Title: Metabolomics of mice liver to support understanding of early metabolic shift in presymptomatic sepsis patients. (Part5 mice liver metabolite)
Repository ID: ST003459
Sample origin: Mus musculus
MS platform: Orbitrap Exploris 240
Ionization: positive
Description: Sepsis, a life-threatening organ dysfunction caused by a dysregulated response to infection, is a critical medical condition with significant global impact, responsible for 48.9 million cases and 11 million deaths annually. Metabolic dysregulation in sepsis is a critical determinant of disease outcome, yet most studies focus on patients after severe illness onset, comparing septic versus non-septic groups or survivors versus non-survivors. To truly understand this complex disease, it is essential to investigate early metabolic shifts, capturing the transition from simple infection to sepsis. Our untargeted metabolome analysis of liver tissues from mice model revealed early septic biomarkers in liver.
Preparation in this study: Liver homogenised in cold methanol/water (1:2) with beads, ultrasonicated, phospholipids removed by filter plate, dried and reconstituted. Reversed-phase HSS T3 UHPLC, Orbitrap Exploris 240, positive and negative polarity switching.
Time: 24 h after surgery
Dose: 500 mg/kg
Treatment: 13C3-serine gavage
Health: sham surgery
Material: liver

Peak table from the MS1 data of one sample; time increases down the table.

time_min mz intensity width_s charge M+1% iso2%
5.32 239.137 8.7e5 3 - - -
5.32 132.102 8.7e5 3 - - -
5.32 245.150 8.3e5 3 2 23 -
5.32 402.246 7.6e5 3 1 18 -
5.32 488.283 5.1e5 3 - - -
5.32 557.968 3.7e5 3 3 83 -
5.32 533.235 3.5e5 3 - - -
5.32 489.293 2.3e5 3 - - -
5.32 361.245 1.9e5 3 - - -
5.32 463.625 1.8e5 3 3 68 -
5.32 199.144 1.7e5 3 - - -
5.33 277.164 6.4e5 3 2 26 -
5.33 554.289 4.0e5 3 3 63 -
5.33 302.196 3.1e5 2 - - -
5.33 375.239 2.0e5 3 - - -
5.33 262.165 1.9e5 4 - - -
5.33 467.925 1.8e5 3 - - -
5.33 265.085 1.7e5 3 - - -
5.33 515.283 1.6e5 3 3 66 -
5.34 192.138 8.5e5 5 1 13 -
5.34 323.039 8.5e5 3 - - -
5.34 480.282 6.6e5 3 1 23 -
5.34 133.050 5.6e5 3 - - -
5.34 288.203 5.0e5 3 - - -
5.34 430.277 4.8e5 3 - - -
5.34 586.831 3.4e5 3 2 66 -
5.34 451.266 3.2e5 2 - - -
5.34 136.014 2.6e5 3 - - -
5.34 154.025 2.3e5 3 - - -
5.34 408.224 2.0e5 3 - - -
5.34 244.171 2.0e5 3 - - -
5.34 468.253 1.7e5 3 - - -
5.34 385.008 1.6e5 2 - - -
5.35 297.108 7.6e5 3 - - -
5.35 300.701 7.4e5 3 2 20 -
5.35 637.354 5.9e5 3 2 64 -
5.35 311.124 4.2e5 3 - - -
5.35 293.113 3.5e5 3 - - -
5.35 417.198 2.3e5 3 - - -
5.35 337.194 2.0e5 3 - - -
5.35 292.132 2.0e5 3 - - -
5.35 359.229 1.9e5 3 - - -
5.35 331.203 1.9e5 3 - - -
5.35 425.573 1.8e5 3 - - -
5.36 279.134 1.0e6 3 - - -
5.36 201.123 9.2e5 3 1 10 -
5.36 235.658 4.8e5 3 - - -
5.36 723.415 3.4e5 2 - - -
5.36 583.300 2.4e5 3 3 97 -
5.36 470.308 1.7e5 3 - - -
5.36 514.600 1.7e5 3 3 66 -
5.36 469.240 1.6e5 2 - - -
5.37 441.251 1.2e6 3 2 49 -
5.37 425.238 6.7e5 3 2 37 -
5.37 389.170 3.5e5 3 2 39 -
5.37 373.219 3.2e5 3 - - -
5.37 388.667 2.5e5 3 - - -
5.37 421.193 2.1e5 3 - - -
5.37 416.262 1.9e5 3 - - -
5.37 373.202 1.8e5 3 - - -
5.37 389.238 1.6e5 3 - - -
5.38 303.145 9.7e5 3 1 17 -
5.38 332.170 8.4e5 3 1 16 -
5.38 269.161 3.8e5 3 2 23 -
5.38 250.144 2.8e5 6 - - -
5.38 343.732 2.2e5 3 - - -
5.38 368.549 2.2e5 3 3 63 -
5.38 552.320 1.8e5 3 - - -
5.38 354.214 1.8e5 3 - - -
5.39 509.272 7.3e5 3 - - -
5.39 230.139 5.6e5 3 - - -
5.39 596.304 4.1e5 3 1 30 -
5.39 590.856 3.9e5 3 2 66 -
5.39 298.655 3.8e5 3 - - -
5.39 403.220 3.5e5 3 2 46 -
5.39 150.055 3.1e5 3 - - -
5.39 331.234 2.1e5 3 - - -
5.39 454.764 2.0e5 2 2 45 -
5.39 288.666 1.6e5 2 - - -
5.40 359.265 3.9e5 3 - - -
5.40 276.108 2.0e5 9 - - -
5.40 584.297 1.9e5 3 - - -
5.40 281.074 1.7e5 3 - - -
5.42 485.359 8.9e5 3 1 29 -
5.42 411.745 3.0e5 3 - - -
5.43 146.081 1.5e6 3 1 7 -
5.43 278.117 4.1e5 3 - - -
5.43 144.066 3.8e5 3 - - -
5.43 282.142 3.4e5 2 - - -
5.43 407.228 3.4e5 5 1 33 -
5.43 168.063 3.0e5 3 - - -
5.43 71.049 2.1e5 3 - - -
5.43 249.123 1.7e5 2 - - -
5.44 235.111 8.4e5 3 - - -
5.44 167.082 2.6e5 3 - - -
5.44 356.905 1.7e5 3 - - -
5.45 268.669 1.4e6 3 2 31 -
5.45 494.746 1.1e6 5 2 53 -
5.45 334.186 1.1e6 3 - - -
5.45 430.225 1.0e6 3 2 41 -
5.45 241.118 6.2e5 3 - - -
5.45 199.144 5.8e5 3 - - -
5.45 443.280 5.3e5 3 2 45 -
5.45 252.109 4.8e5 5 1 9 -
5.45 116.071 3.4e5 13 - - -
5.45 340.184 2.6e5 3 - - -
5.45 490.261 2.3e5 3 2 48 -
5.45 300.192 2.3e5 3 - - -
5.45 259.129 2.1e5 3 - - -
5.45 298.115 1.9e5 3 - - -
5.45 276.155 1.8e5 2 - - -
5.46 288.203 1.1e6 3 - - -
5.46 281.113 9.2e5 3 - - -
5.46 465.293 7.1e5 3 2 45 -
5.46 365.720 1.6e5 3 - - -
5.47 451.237 9.8e5 3 2 50 -
5.47 551.319 6.2e5 3 1 33 -
5.47 265.195 4.1e5 4 - - -
5.47 361.198 3.4e5 3 - - -
5.47 247.129 3.2e5 3 - - -
5.47 358.225 2.2e5 3 - - -
5.47 423.235 2.0e5 7 1 22 -
5.47 404.749 1.7e5 3 - - -
5.47 386.186 1.6e5 3 - - -
5.48 501.253 1.6e6 3 2 53 -
5.48 334.504 3.3e5 3 3 53 -
5.48 340.198 3.3e5 3 - - -
5.48 414.264 2.4e5 2 - - -
5.48 489.778 2.1e5 3 2 45 -
5.48 339.719 2.0e5 3 2 46 -
5.48 256.175 1.8e5 3 - - -
5.48 557.353 1.6e5 3 - - -
5.50 252.159 6.8e5 5 1 15 -
5.50 332.170 4.4e5 3 - - -
5.50 329.211 2.4e5 3 - - -
5.50 239.149 2.2e5 3 - - -
5.50 372.170 2.1e5 3 - - -
5.50 393.225 1.9e5 3 - - -
5.50 161.092 1.8e5 3 - - -
5.50 370.190 1.7e5 3 3 71 -
5.51 267.098 8.4e5 3 - - -
5.51 288.192 7.9e5 3 - - -
5.51 320.174 4.6e5 3 - - -
5.51 432.224 4.3e5 3 - - -
5.51 554.782 3.9e5 3 2 79 -
5.51 310.140 3.7e5 3 - - -
5.51 120.044 3.1e5 3 - - -
5.51 304.176 2.6e5 3 1 25 -
5.51 133.061 2.1e5 3 - - -
5.51 354.115 2.0e5 3 - - -
5.51 375.716 1.8e5 3 - - -
5.51 362.192 1.8e5 3 - - -
5.52 484.756 1.4e6 3 2 41 -
5.52 157.110 1.2e6 3 - - -
5.52 219.134 8.0e5 3 - - -
5.52 274.061 7.7e5 3 - - -
5.52 231.134 7.6e5 3 - - -
5.52 667.334 6.1e5 3 - - -
5.52 303.166 5.3e5 3 - - -
5.52 401.185 5.1e5 3 - - -
5.52 543.799 4.8e5 3 2 56 -
5.52 156.104 4.4e5 3 - - -
5.52 137.087 4.4e5 3 - - -
5.52 387.271 3.9e5 3 - - -
5.52 279.137 3.5e5 5 - - -
5.52 459.256 3.1e5 3 - - -
5.52 325.148 2.8e5 3 - - -
5.52 175.134 2.6e5 3 - - -
5.52 138.093 2.4e5 3 - - -
5.52 457.314 2.4e5 2 - - -
5.52 542.845 2.3e5 3 2 60 -
5.52 394.128 2.2e5 3 - - -
5.52 214.119 2.1e5 3 - - -
5.52 664.172 2.0e5 3 - - -
5.53 276.155 1.3e6 3 - - -
5.53 502.262 1.2e6 3 - - -
5.53 265.079 6.8e5 3 - - -
5.53 187.108 6.0e5 3 - - -
5.53 570.372 4.0e5 3 2 79 -
5.53 524.244 3.7e5 3 - - -
5.53 126.118 3.6e5 3 - - -
5.53 456.293 2.6e5 4 - - -
5.53 380.584 2.5e5 3 3 66 -
5.53 233.113 2.3e5 3 - - -
5.53 159.113 2.0e5 3 - - -
5.54 104.053 1.4e6 3 - - -
5.54 360.214 1.2e6 3 2 38 -
5.54 529.832 8.2e5 3 2 69 -
5.54 298.137 6.9e5 3 - - -
5.54 606.329 3.5e5 3 2 69 -
5.54 243.077 2.7e5 3 - - -
5.54 689.347 2.2e5 3 - - -
5.54 385.208 2.0e5 3 - - -
5.54 348.177 1.8e5 3 - - -
5.55 307.708 1.2e6 3 2 32 -
5.55 251.106 1.1e6 3 - - -
5.55 215.139 1.0e6 26 1 10 -
5.55 667.840 6.1e5 5 2 55 -
5.55 171.113 5.2e5 3 - - -
5.55 280.669 5.0e5 3 2 26 -
